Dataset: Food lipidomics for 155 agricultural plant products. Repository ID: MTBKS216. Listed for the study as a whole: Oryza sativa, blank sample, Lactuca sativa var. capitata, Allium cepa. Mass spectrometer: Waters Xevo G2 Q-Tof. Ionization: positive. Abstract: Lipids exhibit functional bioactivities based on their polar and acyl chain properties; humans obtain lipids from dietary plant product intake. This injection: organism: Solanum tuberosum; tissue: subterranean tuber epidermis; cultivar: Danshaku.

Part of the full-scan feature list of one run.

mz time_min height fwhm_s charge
971.883 9.11 4.8e2 3 -
427.374 9.11 4.5e2 4 -
1022.815 9.11 4.0e2 3 -
907.770 9.11 3.2e2 2 -
411.400 9.11 2.8e2 1 -
749.701 9.12 5.4e2 5 -
735.696 9.12 4.5e2 2 1
969.863 9.12 8.0e2 2 -
747.677 9.13 6.5e2 3 -
738.713 9.13 6.3e2 1 -
734.663 9.13 6.0e2 2 1
191.183 9.13 3.3e2 3 -
715.510 9.13 2.9e2 3 -
1033.822 9.13 2.8e2 2 -
970.903 9.13 5.4e2 2 -
151.120 9.14 5.1e2 3 -
824.740 9.14 4.7e2 1 -
183.154 9.14 3.2e2 1 -
392.282 9.14 3.8e2 4 -
943.842 9.14 3.5e2 2 -
203.182 9.14 3.0e2 7 -
411.388 9.14 2.7e2 1 -
930.853 9.14 9.7e2 3 -
969.851 9.14 7.8e2 5 -
147.934 9.14 7.7e2 2 -
970.869 9.14 5.2e2 4 -
183.140 9.14 2.6e2 1 -
714.507 9.15 3.8e2 2 -
128.107 9.15 4.5e2 3 -
1352.356 9.15 3.4e2 3 1
890.799 9.15 3.3e2 3 -
155.121 9.15 2.7e2 3 -
183.150 9.16 5.0e2 2 -
191.070 9.16 3.1e2 2 -
902.817 9.16 5.9e2 2 -
969.865 9.16 5.5e2 2 -
931.843 9.16 3.7e2 3 -
125.106 9.17 3.1e2 7 -
167.037 9.17 4.4e2 9 -
170.153 9.17 2.7e2 2 -
711.604 9.17 2.6e2 2 -
852.795 9.17 8.7e2 1 -
279.156 9.17 6.3e2 2 -
891.826 9.17 3.5e2 2 -
1352.312 9.18 4.0e2 2 -
956.872 9.18 3.7e2 1 -
151.124 9.18 5.6e2 3 -
427.378 9.19 4.8e2 4 -
183.145 9.19 3.8e2 1 -
1353.391 9.19 3.2e2 2 -
129.104 9.19 3.7e2 8 -
199.169 9.19 3.0e2 4 -
890.816 9.20 5.4e2 8 -
129.099 9.20 3.8e2 2 -
450.350 9.20 3.1e2 2 -
930.821 9.20 2.7e2 2 -
690.519 9.20 2.7e2 2 -
1352.377 9.21 4.7e2 3 -
338.338 9.21 3.0e2 4 -
279.164 9.21 3.6e2 3 -
758.572 9.21 2.6e2 2 -
419.315 9.22 3.0e2 2 -
706.642 9.22 5.8e2 4 -
207.165 9.22 3.0e2 3 -
411.395 9.22 2.8e2 2 -
692.639 9.22 2.5e2 1 -
967.869 9.23 4.0e2 3 1
149.023 9.23 5.7e2 3 -
853.800 9.23 4.8e2 5 1
1292.393 9.24 5.0e2 2 -
850.756 9.24 3.9e2 2 -
967.848 9.24 3.8e2 4 -
712.492 9.24 2.6e2 2 -
129.102 9.24 4.6e2 2 -
450.357 9.24 2.8e2 3 -
147.931 9.24 8.0e2 5 -
1291.397 9.24 2.9e2 2 -
279.158 9.24 2.7e2 2 -
114.096 9.24 2.4e2 1 -
852.807 9.25 7.7e2 3 -
301.217 9.25 3.6e2 2 -
156.141 9.25 2.7e2 3 -
199.174 9.25 2.5e2 3 -
155.109 9.25 3.3e2 1 -
151.124 9.26 5.8e2 2 -
427.380 9.26 4.5e2 2 -
714.493 9.26 3.1e2 2 -
894.829 9.26 2.5e2 2 -
137.111 9.26 3.6e2 2 -
690.471 9.26 3.0e2 2 -
893.832 9.26 2.4e2 2 -
1293.394 9.27 4.0e2 2 -
197.154 9.27 3.2e2 1 -
692.635 9.27 3.6e2 4 -
142.125 9.27 3.4e2 3 -
125.110 9.27 3.1e2 4 -
139.121 9.27 9.4e2 2 -
880.824 9.27 3.5e2 3 1
956.857 9.28 4.2e2 6 -
712.484 9.28 3.0e2 2 -
158.154 9.28 3.0e2 2 -
128.108 9.29 5.3e2 5 -
167.031 9.29 4.3e2 2 -
852.784 9.29 4.6e2 7 -
114.092 9.29 2.4e2 2 -
879.805 9.30 8.6e2 2 -
996.880 9.30 6.2e2 3 1
301.216 9.30 5.1e2 1 -
920.846 9.30 4.2e2 4 -
997.904 9.31 3.6e2 4 -
129.105 9.31 3.4e2 2 -
919.837 9.31 3.1e2 2 -
876.781 9.31 2.7e2 2 -
690.502 9.31 4.6e2 7 -
714.501 9.31 2.9e2 4 1
905.820 9.31 2.6e2 2 -
879.827 9.32 6.9e2 3 -
128.103 9.32 3.7e2 3 -
880.833 9.33 3.7e2 2 -
957.859 9.34 3.1e2 2 -
199.167 9.34 2.8e2 1 -
920.860 9.34 2.7e2 2 -
409.383 9.34 2.6e2 2 -
147.932 9.34 9.0e2 7 -
955.844 9.34 7.8e2 3 -
850.778 9.34 4.1e2 2 -
125.100 9.34 3.5e2 2 -
930.847 9.34 3.0e2 3 -
199.180 9.35 3.5e2 2 -
219.177 9.35 2.9e2 5 -
714.489 9.35 2.9e2 1 -
265.143 9.35 2.7e2 2 -
137.107 9.35 4.9e2 3 -
878.827 9.35 3.6e2 1 -
114.093 9.36 2.9e2 3 -
125.109 9.36 2.9e2 2 -
206.155 9.36 4.5e2 2 -
878.795 9.36 3.5e2 2 -
301.217 9.36 2.7e2 2 -
190.959 9.37 7.7e2 5 -
819.780 9.37 4.6e2 2 -
155.118 9.37 4.0e2 7 -
199.170 9.37 3.0e2 3 -
149.024 9.37 8.4e2 13 -
944.853 9.37 2.8e2 3 -
149.932 9.38 9.8e2 7 -
188.959 9.38 8.9e2 9 -
837.757 9.38 5.9e2 2 -
279.159 9.38 5.3e2 12 -
818.776 9.39 7.3e2 2 -
942.843 9.39 7.2e2 4 -
695.658 9.39 6.8e2 1 -
427.382 9.39 4.8e2 3 -
818.759 9.39 4.4e2 4 -
819.792 9.39 4.2e2 2 -
736.711 9.39 3.0e2 3 -
392.279 9.40 3.2e2 5 -
859.813 9.40 2.5e2 2 -
398.394 9.41 4.6e2 2 -
736.691 9.41 3.6e2 3 -
714.512 9.41 3.2e2 4 -
715.507 9.41 2.5e2 2 -
151.125 9.41 5.4e2 2 -
690.504 9.41 2.7e2 1 -
149.020 9.42 4.8e2 3 -
945.860 9.42 3.9e2 4 -
169.134 9.42 9.4e2 22 -
906.835 9.42 6.4e2 4 -
427.371 9.42 4.5e2 3 -
338.345 9.42 2.8e2 6 -
906.848 9.43 6.0e2 2 -
818.771 9.43 5.5e2 2 -
153.132 9.43 4.6e2 2 -
129.102 9.43 4.1e2 2 -
209.080 9.43 4.0e2 2 -
125.106 9.43 2.9e2 2 -
930.846 9.44 4.0e2 2 -
946.878 9.44 3.8e2 2 1
736.682 9.44 3.3e2 3 -
147.933 9.44 8.6e2 16 -
139.123 9.44 5.4e2 4 -
714.480 9.44 3.5e2 2 -
165.138 9.44 3.0e2 2 -
111.089 9.45 6.4e2 1 -
142.123 9.45 2.8e2 2 -
662.690 9.45 8.2e2 1 -
392.301 9.45 2.9e2 1 -
188.959 9.46 7.5e2 7 -
128.108 9.46 5.5e2 6 -
413.255 9.46 2.6e2 2 -
930.832 9.46 3.9e2 2 -
137.109 9.46 2.7e2 2 -
930.859 9.46 5.5e2 2 1
207.164 9.46 5.1e2 1 -
1021.898 9.46 3.7e2 2 -
980.866 9.47 6.4e2 3 -
838.797 9.47 6.2e2 2 -
968.876 9.48 2.5e2 2 -
695.645 9.48 4.8e2 3 -
427.376 9.49 4.1e2 2 -
125.109 9.49 3.8e2 4 -
714.515 9.49 3.4e2 1 -
737.688 9.49 6.1e2 1 -
183.146 9.49 5.4e2 2 -
694.639 9.49 4.8e2 3 -
251.128 9.49 2.8e2 2 -
398.386 9.49 2.6e2 2 -
980.856 9.50 6.0e2 2 1
285.214 9.50 2.6e2 2 -
866.824 9.51 5.2e2 2 -
125.105 9.51 4.4e2 3 -
908.827 9.51 3.2e2 4 -
158.157 9.51 2.5e2 3 -
183.152 9.51 5.1e2 7 -
1426.394 9.51 3.1e2 2 -
968.858 9.52 5.9e2 2 -
183.142 9.52 3.9e2 1 -
904.823 9.52 2.7e2 3 -
301.213 9.52 2.8e2 2 -
1427.402 9.52 2.6e2 1 -
206.155 9.53 2.9e2 2 -
139.127 9.53 2.8e2 2 -
969.840 9.53 4.2e2 3 -
155.120 9.54 3.2e2 2 -
969.869 9.54 8.4e2 4 1
690.501 9.54 3.7e2 2 -
714.513 9.55 5.4e2 2 -
171.148 9.56 6.7e2 5 -
167.034 9.56 4.8e2 8 -
968.864 9.56 8.1e2 3 -
878.822 9.56 3.8e2 2 -
1009.908 9.56 3.0e2 2 -
199.159 9.56 3.0e2 1 -
392.279 9.57 4.0e2 2 -
1010.874 9.57 2.8e2 1 -
338.335 9.57 3.7e2 1 -
209.153 9.58 3.5e2 2 -
892.823 9.58 2.5e2 2 -
931.852 9.58 5.7e2 4 -
139.116 9.58 3.0e2 1 -
1425.413 9.58 2.7e2 2 -
758.577 9.58 2.5e2 2 -
866.807 9.59 2.5e2 2 -
279.159 9.59 3.7e2 3 -
1364.408 9.59 2.6e2 2 -
188.957 9.60 6.4e2 2 -
129.104 9.60 4.1e2 2 -
998.894 9.60 6.4e2 1 -
125.107 9.60 4.6e2 4 -
450.351 9.60 2.8e2 1 -
956.862 9.61 8.6e2 6 1
968.886 9.61 4.1e2 3 -
151.123 9.62 5.5e2 7 -
714.510 9.62 3.7e2 3 -
151.094 9.62 2.7e2 3 -
758.559 9.62 2.4e2 2 -
427.375 9.62 6.5e2 1 -
957.855 9.63 7.5e2 2 -
171.148 9.63 5.5e2 2 -
690.510 9.63 4.1e2 4 -
450.373 9.63 4.2e2 2 -
151.129 9.64 3.2e2 2 -
183.105 9.64 2.4e2 2 -
824.754 9.65 2.6e2 2 -
149.931 9.65 8.0e2 10 -
672.676 9.65 2.5e2 2 -
301.214 9.66 5.4e2 2 -
156.141 9.66 4.4e2 2 -
142.120 9.66 3.7e2 2 -
199.169 9.66 3.3e2 2 -
155.120 9.66 3.0e2 4 -
671.661 9.66 6.5e2 5 -
918.864 9.66 2.9e2 3 -
111.093 9.66 2.8e2 5 -
782.549 9.67 3.3e2 2 -
183.151 9.67 5.1e2 3 -
129.066 9.67 2.6e2 3 -
139.125 9.68 6.7e2 2 -
338.346 9.68 4.0e2 4 -
419.307 9.68 3.6e2 1 -
729.722 9.68 3.2e2 2 -
207.158 9.68 3.1e2 2 -
690.695 9.69 5.3e2 3 -
171.152 9.69 4.6e2 2 -
125.113 9.69 3.2e2 3 -
956.846 9.69 2.5e2 2 -
128.109 9.69 5.8e2 3 -
137.108 9.69 4.5e2 2 -
157.133 9.69 3.2e2 1 -
690.709 9.69 5.0e2 1 -
151.118 9.70 2.5e2 2 -
167.032 9.70 4.3e2 2 -
149.023 9.71 7.6e2 9 -
279.164 9.71 2.9e2 2 -
714.495 9.71 3.8e2 2 -
125.103 9.71 3.1e2 3 -
188.963 9.72 5.3e2 2 -
450.357 9.72 3.4e2 4 -
436.342 9.72 2.5e2 1 -
188.955 9.72 5.1e2 2 -
183.148 9.72 4.9e2 3 -
301.202 9.72 6.3e2 2 -
880.832 9.72 3.6e2 4 -
420.321 9.72 2.5e2 2 -
427.367 9.73 5.0e2 2 -
918.842 9.73 4.2e2 4 -
688.483 9.74 2.7e2 2 -
169.127 9.75 5.9e2 4 -
171.152 9.75 4.4e2 3 -
207.158 9.75 3.4e2 7 -
149.927 9.75 5.9e2 2 -
880.843 9.75 5.3e2 3 -
142.123 9.75 4.1e2 3 -
147.925 9.76 2.5e2 2 -
983.877 9.78 7.2e2 5 -
155.117 9.78 3.9e2 4 -
279.158 9.78 3.3e2 2 -
284.300 9.79 3.4e2 1 -
183.151 9.79 7.0e2 6 1
149.020 9.79 6.9e2 1 -
114.093 9.79 3.3e2 2 -
1023.915 9.79 3.2e2 2 1
982.883 9.80 9.8e2 2 -
167.035 9.80 4.4e2 7 -
906.851 9.80 4.1e2 3 -
190.958 9.80 8.0e2 5 -
128.107 9.80 5.0e2 4 -
151.128 9.80 2.9e2 4 -
129.105 9.80 2.4e2 3 -
149.933 9.81 8.4e2 7 -
279.162 9.81 4.0e2 7 -
690.517 9.81 2.7e2 2 -
695.458 9.81 3.5e2 2 -
171.149 9.82 4.1e2 8 -
944.855 9.82 2.9e2 4 -
151.123 9.82 5.5e2 3 -
139.125 9.82 3.8e2 4 -
188.959 9.83 7.6e2 8 -
970.880 9.83 4.6e2 1 -
712.500 9.83 2.9e2 2 -
139.121 9.84 3.5e2 5 -
158.156 9.84 3.5e2 2 -
125.105 9.84 3.2e2 2 -
114.093 9.85 2.8e2 2 -
971.883 9.85 5.8e2 3 -
171.137 9.86 3.4e2 2 -
111.093 9.86 2.9e2 4 -
149.930 9.87 6.8e2 1 -
714.506 9.87 4.2e2 3 -
155.120 9.87 2.4e2 2 -
910.845 9.87 3.0e2 2 -
170.155 9.87 5.1e2 1 -
151.098 9.87 2.9e2 2 -
137.107 9.88 2.5e2 5 -
155.116 9.88 3.8e2 2 -
125.107 9.89 2.7e2 4 -
151.119 9.90 2.9e2 3 -
156.136 9.90 2.7e2 2 -
209.081 9.90 2.6e2 2 -
129.102 9.90 3.8e2 1 -
1012.919 9.90 2.5e2 2 -
301.211 9.90 5.2e2 2 -
933.870 9.90 4.6e2 5 -
427.378 9.90 3.9e2 4 -
190.957 9.91 9.2e2 3 -
139.123 9.91 3.1e2 1 -
695.465 9.91 2.9e2 2 -
183.148 9.92 5.8e2 3 -
301.218 9.92 5.1e2 2 -
973.889 9.92 2.6e2 3 -
932.860 9.92 9.3e2 3 -
975.901 9.92 3.4e2 2 -
129.105 9.93 3.7e2 1 -
838.787 9.93 2.5e2 2 -
151.124 9.93 4.5e2 5 -
894.835 9.94 5.1e2 2 -
419.323 9.94 4.9e2 1 -
974.897 9.94 5.8e2 1 -
392.284 9.94 4.8e2 4 -
188.959 9.95 9.3e2 6 -
129.101 9.96 5.4e2 2 -
703.718 9.96 2.7e2 2 -
427.382 9.96 4.7e2 2 -
155.118 9.96 3.4e2 3 -
183.152 9.96 3.0e2 3 -
190.959 9.97 8.9e2 10 -
866.827 9.97 4.9e2 2 -
690.504 9.98 3.0e2 2 -
450.357 9.98 2.9e2 8 -
125.109 9.98 2.5e2 4 -
128.108 9.98 5.8e2 6 -
301.219 9.98 3.6e2 5 -
171.154 9.99 6.7e2 2 -
894.854 9.99 2.5e2 2 1
139.126 10.00 4.6e2 2 -
251.190 10.00 3.2e2 3 -
957.844 10.00 2.6e2 3 -
207.164 10.00 6.0e2 2 -
338.341 10.00 3.6e2 4 -
301.213 10.00 3.4e2 4 -
